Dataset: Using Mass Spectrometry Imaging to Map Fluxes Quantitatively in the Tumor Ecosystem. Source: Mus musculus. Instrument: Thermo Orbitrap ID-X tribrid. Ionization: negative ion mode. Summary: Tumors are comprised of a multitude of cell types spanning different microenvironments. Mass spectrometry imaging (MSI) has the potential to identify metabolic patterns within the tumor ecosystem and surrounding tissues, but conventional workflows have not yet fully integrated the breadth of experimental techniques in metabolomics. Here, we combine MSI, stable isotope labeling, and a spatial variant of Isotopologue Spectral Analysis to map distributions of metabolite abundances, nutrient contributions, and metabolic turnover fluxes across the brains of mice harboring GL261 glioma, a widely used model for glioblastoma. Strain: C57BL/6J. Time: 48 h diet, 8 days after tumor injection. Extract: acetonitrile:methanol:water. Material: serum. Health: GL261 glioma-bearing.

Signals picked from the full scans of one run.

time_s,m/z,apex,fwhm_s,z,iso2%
360,300.122,3.5e4,10,-,-
360,298.115,3.1e4,10,-,-
360,303.132,3.0e4,10,-,-
360,302.128,2.7e4,10,-,-
360,299.118,2.2e4,10,-,-
360,299.121,1.8e4,14,-,-
360,114.029,1.4e4,15,-,-
360,265.048,6.7e3,8,-,-
360,221.044,4.8e3,17,-,-
360,77.970,4.1e3,19,-,-
360,243.058,3.5e3,37,-,-
360,127.040,3.1e3,80,-,-
360,123.991,2.7e3,12,-,-
362,307.082,8.6e4,16,-,-
362,79.959,4.1e4,8,-,-
362,304.072,3.5e4,14,-,-
362,125.008,1.7e4,14,-,-
362,184.075,1.5e4,19,-,-
362,106.981,1.4e4,14,-,-
362,124.015,1.3e4,12,-,-
362,388.069,9.4e3,16,-,-
362,124.001,7.7e3,14,-,-
362,335.096,7.1e3,14,-,-
362,123.963,6.5e3,10,-,-
362,312.121,5.5e3,17,-,-
362,152.047,4.5e3,27,-,-
362,124.066,4.3e3,10,-,-
364,81.953,7.9e4,10,-,-
364,271.005,4.8e4,14,1,6
364,308.085,4.2e4,19,-,-
364,624.069,3.6e4,10,-,-
364,305.075,2.9e4,16,-,-
364,250.026,2.8e4,10,-,-
364,749.084,2.4e4,10,-,-
364,73.021,1.3e4,8,-,-
364,521.036,1.0e4,10,-,-
364,374.038,1.0e4,8,-,-
364,93.002,1.0e4,10,-,-
364,80.966,8.0e3,14,-,-
364,129.019,7.9e3,23,-,-
364,309.110,6.9e3,12,-,-
364,311.117,6.7e3,12,-,-
364,80.957,5.6e3,10,-,-
364,310.113,5.4e3,10,-,-
364,173.425,4.9e3,42,-,-
364,310.116,4.2e3,12,-,-
366,182.068,2.5e4,12,-,-
366,80.965,1.2e4,17,-,-
366,106.982,1.0e4,12,-,-
366,124.017,9.8e3,12,-,-
366,123.964,7.4e3,10,-,-
366,123.998,5.4e3,12,-,-
366,123.949,4.7e3,10,-,-
366,123.958,4.3e3,12,-,-
366,124.057,3.7e3,10,-,-
366,286.978,3.5e3,8,-,-
366,134.036,2.7e3,80,-,-
366,124.027,2.7e3,10,-,-
368,104.036,1.4e4,10,-,-
368,297.973,1.2e4,12,-,-
368,119.036,4.1e3,19,-,-
368,168.025,3.8e3,8,-,-
368,152.048,3.2e3,25,-,-
370,124.011,9.5e4,16,-,-
370,309.088,3.9e4,21,-,-
370,124.012,3.6e4,14,1,-
370,292.081,3.4e4,10,-,-
370,381.111,2.6e4,8,-,-
370,384.121,1.9e4,8,-,-
370,124.013,1.8e4,16,-,-
370,157.125,1.5e4,23,-,-
370,143.036,1.2e4,20,-,-
370,125.005,8.1e3,16,-,-
370,311.094,7.9e3,19,-,-
370,289.071,7.7e3,10,-,-
370,291.078,4.3e3,10,-,-
370,290.075,3.9e3,8,-,-
370,208.017,3.3e3,12,-,-
372,88.041,1.1e5,12,-,-
372,130.051,2.4e4,12,-,-
372,171.006,1.8e4,12,-,-
372,144.040,1.2e4,16,-,-
372,171.008,1.1e4,12,-,-
372,256.098,9.7e3,10,-,-
372,132.038,8.0e3,16,-,-
372,100.031,7.4e3,16,-,-
372,121.042,4.9e3,31,-,-
372,438.166,4.5e3,8,-,-
372,200.032,4.4e3,8,-,-
372,260.024,4.1e3,8,-,-
372,121.031,3.7e3,93,-,-
374,102.028,1.3e5,12,-,-
374,78.959,1.2e5,16,-,-
374,306.078,6.9e4,23,-,-
374,103.031,5.2e4,10,-,-
374,161.046,3.3e4,33,-,-
374,145.042,3.1e4,14,-,-
374,242.080,2.6e4,12,1,16
374,162.049,2.3e4,14,-,-
374,442.180,2.1e4,10,-,-
374,318.096,2.0e4,12,-,-
374,242.082,1.9e4,8,-,-
374,245.090,1.7e4,10,-,-
374,220.093,1.6e4,10,-,-
374,321.106,1.5e4,12,-,-
374,316.136,1.3e4,8,-,-
374,133.042,1.2e4,12,-,-
374,245.097,1.2e4,14,-,-
374,443.184,1.1e4,8,1,-
374,331.127,1.1e4,14,-,-
374,445.190,1.0e4,8,-,-
374,256.096,9.9e3,12,-,-
374,135.048,9.6e3,16,-,-
374,131.035,9.4e3,33,-,-
374,185.072,8.9e3,14,-,-
374,439.170,8.5e3,8,-,-
374,334.137,8.2e3,14,-,-
374,259.106,8.1e3,10,-,-
374,122.046,7.9e3,10,-,-
374,220.095,7.8e3,8,-,-
374,319.100,7.4e3,10,-,-
374,174.018,7.4e3,8,-,-
374,120.039,7.3e3,31,-,-
374,130.052,7.2e3,10,-,-
374,222.100,7.1e3,10,-,-
374,217.083,6.8e3,8,-,-
374,441.177,6.7e3,8,-,-
374,440.173,6.3e3,10,-,-
374,134.047,6.3e3,27,-,-
374,173.424,6.3e3,46,-,-
374,318.124,6.0e3,8,-,-
374,219.090,6.0e3,10,-,-
374,133.043,5.7e3,16,-,-
374,218.086,5.5e3,8,-,-
374,185.085,5.4e3,8,-,-
374,275.108,5.4e3,14,-,-
374,257.099,5.2e3,8,-,-
374,197.022,5.0e3,12,-,-
374,187.082,4.6e3,12,-,-
374,320.103,4.4e3,10,-,-
374,132.039,4.3e3,8,-,-
374,87.036,4.1e3,16,-,-
374,118.040,3.4e3,12,-,-
376,116.035,1.5e5,10,-,-
376,366.144,1.4e5,8,-,-
376,104.035,1.3e5,10,1,-
376,367.147,1.3e5,8,-,-
376,221.054,1.3e5,14,-,-
376,101.025,1.2e5,12,-,-
376,115.032,1.2e5,10,-,-
376,71.014,1.2e5,10,-,-
376,136.052,1.1e5,10,-,-
376,90.019,9.6e4,14,-,-
376,117.038,8.5e4,10,1,18
376,370.157,7.2e4,10,-,-
376,164.056,6.9e4,10,1,-
376,364.137,4.4e4,10,-,-
376,73.021,4.3e4,10,-,-
376,72.017,3.9e4,10,-,-
376,143.035,3.4e4,14,-,-
376,363.134,3.4e4,10,-,-
376,362.130,3.0e4,8,-,-
376,114.028,3.0e4,14,-,-
376,144.038,2.9e4,12,-,-
376,165.059,2.9e4,10,-,-
376,163.052,2.8e4,14,-,-
376,166.063,2.6e4,8,-,-
376,565.231,2.0e4,12,-,-
376,562.221,1.9e4,12,1,-
376,560.214,1.8e4,12,-,-
376,122.045,1.7e4,12,-,-
376,120.038,1.6e4,12,-,-
376,161.047,1.5e4,31,-,-
376,134.045,1.5e4,12,-,-
376,100.031,1.5e4,12,-,-
376,361.127,1.4e4,8,-,-
376,216.036,1.3e4,16,-,-
376,131.045,1.3e4,18,-,-
376,387.166,1.3e4,8,-,-
376,174.016,1.2e4,10,-,-
376,558.208,1.1e4,12,-,-
376,557.204,9.9e3,12,-,-
376,231.082,9.8e3,12,-,-
376,87.009,9.6e3,25,-,-
376,556.200,9.5e3,12,-,-
376,121.042,9.4e3,18,-,-
376,564.228,9.4e3,12,-,-
376,274.124,9.2e3,10,-,-
376,360.123,8.7e3,10,-,-
376,110.045,8.3e3,10,-,-
376,187.080,8.0e3,12,-,-
376,332.130,7.7e3,16,-,-
376,245.100,7.5e3,10,-,-
376,88.012,7.4e3,12,-,-
376,228.081,7.3e3,8,-,-
376,390.176,7.3e3,8,-,-
376,277.134,7.3e3,8,-,-
376,89.026,7.1e3,21,-,-
376,388.169,7.0e3,8,-,-
376,555.197,6.0e3,12,-,-
